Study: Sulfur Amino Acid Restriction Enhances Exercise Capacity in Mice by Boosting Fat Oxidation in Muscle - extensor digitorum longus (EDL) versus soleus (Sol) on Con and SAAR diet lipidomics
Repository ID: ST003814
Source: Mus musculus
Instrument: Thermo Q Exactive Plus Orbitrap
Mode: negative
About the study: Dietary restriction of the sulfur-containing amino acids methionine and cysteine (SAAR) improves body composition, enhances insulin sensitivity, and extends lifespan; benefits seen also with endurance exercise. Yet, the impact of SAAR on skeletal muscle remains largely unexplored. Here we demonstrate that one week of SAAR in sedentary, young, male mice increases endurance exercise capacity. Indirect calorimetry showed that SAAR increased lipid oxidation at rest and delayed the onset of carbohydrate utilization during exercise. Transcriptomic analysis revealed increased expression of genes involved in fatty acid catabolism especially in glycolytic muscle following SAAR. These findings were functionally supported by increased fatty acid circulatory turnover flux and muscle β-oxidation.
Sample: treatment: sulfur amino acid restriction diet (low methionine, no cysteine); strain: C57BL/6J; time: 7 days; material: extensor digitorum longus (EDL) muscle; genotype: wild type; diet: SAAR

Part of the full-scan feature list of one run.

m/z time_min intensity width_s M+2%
381.231 18.97 8.7e4 93 -
283.111 18.97 8.6e4 32 -
993.790 18.99 1.2e5 133 -
825.626 18.99 9.2e4 40 -
695.693 18.99 8.6e4 20 -
767.687 19.01 9.1e4 43 -
927.947 19.04 2.1e5 13 -
369.127 19.04 1.6e5 81 -
383.143 19.04 1.5e5 70 -
497.167 19.04 1.4e5 152 -
438.177 19.04 9.0e4 53 -
859.656 19.06 2.2e5 13 37
693.531 19.08 7.3e5 8 20
675.703 19.08 3.3e5 40 -
794.761 19.08 1.9e5 14 -
410.162 19.08 1.5e5 59 -
337.206 19.08 1.4e5 89 -
838.788 19.08 1.4e5 11 -
323.190 19.08 1.1e5 96 -
355.112 19.08 9.5e4 40 -
741.692 19.08 9.0e4 25 -
255.363 19.08 8.8e4 84 -
397.159 19.11 9.8e4 107 -
396.146 19.13 1.7e5 77 -
916.573 19.13 1.3e5 11 -
424.178 19.13 1.2e5 77 -
414.159 19.13 9.3e4 53 -
403.174 19.13 8.6e4 43 -
683.195 19.13 8.6e4 15 -
397.332 19.13 8.5e4 15 -
885.675 19.15 7.7e5 10 47
667.496 19.15 1.8e5 14 -
987.786 19.15 1.3e5 14 -
382.130 19.15 9.9e4 67 -
512.289 19.15 9.5e4 110 -
909.674 19.18 3.7e5 13 -
676.707 19.18 1.6e5 40 -
506.204 19.18 1.2e5 60 -
727.531 19.18 1.0e5 77 -
327.191 19.18 1.0e5 60 -
959.690 19.18 9.9e4 10 -
454.209 19.18 9.5e4 54 -
754.579 19.18 8.5e4 29 -
835.659 19.20 3.0e5 10 36
501.206 19.20 2.4e5 61 -
718.753 19.20 1.7e5 38 -
283.113 19.20 9.9e4 10 -
455.203 19.20 9.1e4 67 -
909.503 19.22 2.7e5 13 -
989.757 19.22 1.8e5 14 -
464.287 19.22 1.1e5 70 -
779.750 19.22 9.3e4 49 -
703.593 19.22 8.7e4 31 -
752.758 19.22 8.6e4 14 -
535.546 19.24 4.6e5 29 -
703.734 19.24 4.0e5 36 -
689.719 19.24 1.7e5 36 -
882.488 19.24 1.5e5 15 -
808.778 19.24 1.1e5 13 -
350.125 19.24 8.9e4 33 -
227.981 19.24 8.9e4 89 -
734.570 19.24 8.6e4 61 -
935.690 19.27 6.2e5 11 -
453.205 19.27 2.7e5 64 -
737.739 19.27 9.9e4 22 -
497.214 19.27 9.1e4 35 -
804.366 19.29 2.4e5 21 69
751.755 19.29 1.7e5 24 -
228.977 19.29 1.1e5 120 -
801.843 19.29 8.8e4 17 -
765.770 19.31 2.1e5 26 -
767.549 19.31 1.3e5 6 -
749.616 19.31 9.3e4 52 -
382.171 19.31 8.9e4 74 -
723.593 19.34 1.0e5 151 -
384.170 19.34 9.1e4 43 -
209.990 19.34 8.8e4 81 -
969.994 19.36 1.8e5 13 -
717.750 19.38 2.9e5 38 -
783.736 19.38 1.1e5 31 -
255.365 19.38 9.0e4 10 -
283.419 19.38 8.6e4 10 -
961.706 19.41 4.7e5 8 -
563.578 19.41 3.6e5 26 -
989.802 19.41 2.2e5 14 -
988.724 19.41 1.4e5 7 -
991.770 19.43 2.0e5 13 68
255.104 19.43 1.1e5 106 -
698.606 19.45 1.2e5 78 -
911.736 19.45 1.2e5 13 -
822.794 19.45 9.2e4 8 -
461.239 19.45 8.6e4 107 -
940.725 19.50 8.2e5 11 24
985.705 19.50 1.1e5 10 -
769.351 19.50 9.7e4 47 -
937.751 19.52 3.6e5 10 -
837.675 19.52 1.7e5 10 41
731.766 19.52 1.5e5 38 -
224.985 19.52 1.0e5 96 -
255.160 19.55 8.7e4 63 -
567.298 19.57 8.8e4 91 -
937.706 19.59 8.2e5 14 -
577.593 19.59 5.6e5 31 -
961.751 19.59 1.5e5 10 -
793.801 19.59 9.8e4 28 -
987.716 19.59 9.5e4 10 -
283.028 19.59 9.4e4 57 -
313.202 19.59 8.4e4 67 -
887.735 19.62 1.2e5 10 -
571.498 19.62 9.5e4 46 -
699.619 19.64 5.5e5 84 -
733.629 19.64 3.2e5 8 -
702.618 19.64 1.1e5 138 -
963.721 19.66 5.4e5 8 -
937.536 19.66 1.6e5 11 -
990.739 19.66 1.3e5 8 -
759.796 19.69 2.1e5 43 -
987.766 19.69 1.2e5 7 -
913.751 19.71 5.3e5 11 -
671.587 19.71 1.1e5 61 -
366.271 19.71 1.0e5 71 -
537.489 19.71 9.8e4 57 -
339.145 19.71 8.6e4 57 -
383.317 19.71 8.3e4 42 -
229.145 19.73 3.0e5 81 -
745.780 19.73 2.9e5 42 -
807.817 19.73 1.1e5 78 -
750.061 19.73 1.0e5 70 -
298.943 19.76 1.0e5 7 -
939.766 19.78 8.0e5 11 26
255.100 19.78 9.3e4 26 -
292.025 19.78 9.0e4 57 -
942.741 19.85 8.4e5 13 -
747.065 19.85 8.4e4 18 -
591.609 19.87 2.7e5 17 -
269.176 19.87 8.8e4 45 -
203.093 19.90 8.7e4 52 -
865.706 19.92 7.9e5 8 44
939.722 19.92 7.1e5 8 61
889.751 19.92 1.5e5 8 -
963.766 19.92 1.4e5 7 -
773.812 19.92 1.2e5 43 -
903.722 19.92 1.2e5 7 -
599.529 19.92 9.2e4 54 -
965.737 19.94 3.5e5 10 56
700.622 19.94 2.6e5 75 -
228.161 19.94 1.1e5 39 -
831.647 19.94 9.9e4 49 -
341.270 19.96 9.6e4 98 -
250.145 19.96 9.4e4 106 -
445.244 19.96 9.1e4 64 -
415.234 19.96 8.8e4 60 -
989.780 19.96 8.8e4 6 -
201.113 19.99 4.0e5 68 -
257.176 19.99 1.9e5 79 -
311.223 19.99 1.2e5 79 -
329.233 19.99 1.2e5 81 -
245.139 19.99 1.0e5 66 -
329.197 19.99 9.9e4 91 -
363.252 19.99 9.6e4 71 -
220.147 19.99 9.1e4 79 -
453.395 19.99 9.1e4 116 -
239.092 19.99 9.0e4 82 -
430.341 19.99 9.0e4 11 -
287.223 19.99 8.4e4 7 -
915.766 20.01 6.8e5 10 -
337.236 20.01 6.5e5 78 -
243.160 20.01 3.6e5 71 -
341.109 20.01 2.6e5 46 -
213.113 20.01 1.6e5 77 -
239.129 20.01 1.4e5 92 -
447.224 20.01 1.2e5 39 -
437.275 20.01 1.2e5 14 -
209.155 20.01 1.1e5 89 -
341.233 20.01 1.1e5 86 -
299.223 20.01 1.1e5 79 -
405.214 20.01 1.0e5 47 -
423.260 20.01 1.0e5 35 -
433.208 20.01 1.0e5 10 -
227.165 20.01 1.0e5 120 -
289.129 20.01 1.0e5 86 -
347.135 20.01 9.8e4 105 -
391.198 20.01 9.8e4 56 -
509.314 20.01 9.4e4 36 -
461.240 20.01 9.2e4 54 -
489.271 20.01 8.5e4 33 -
432.340 20.01 8.5e4 25 -
273.171 20.01 8.4e4 67 -
215.129 20.03 3.6e5 72 -
275.150 20.03 1.4e5 43 -
451.290 20.03 1.3e5 32 -
449.240 20.03 1.2e5 33 -
253.145 20.03 1.1e5 68 -
505.266 20.03 9.5e4 29 -
385.187 20.03 9.1e4 49 -
375.202 20.03 8.9e4 45 -
445.208 20.03 8.8e4 7 -
387.166 20.03 8.5e4 66 -
271.082 20.03 8.5e4 71 -
251.129 20.03 8.3e4 46 -
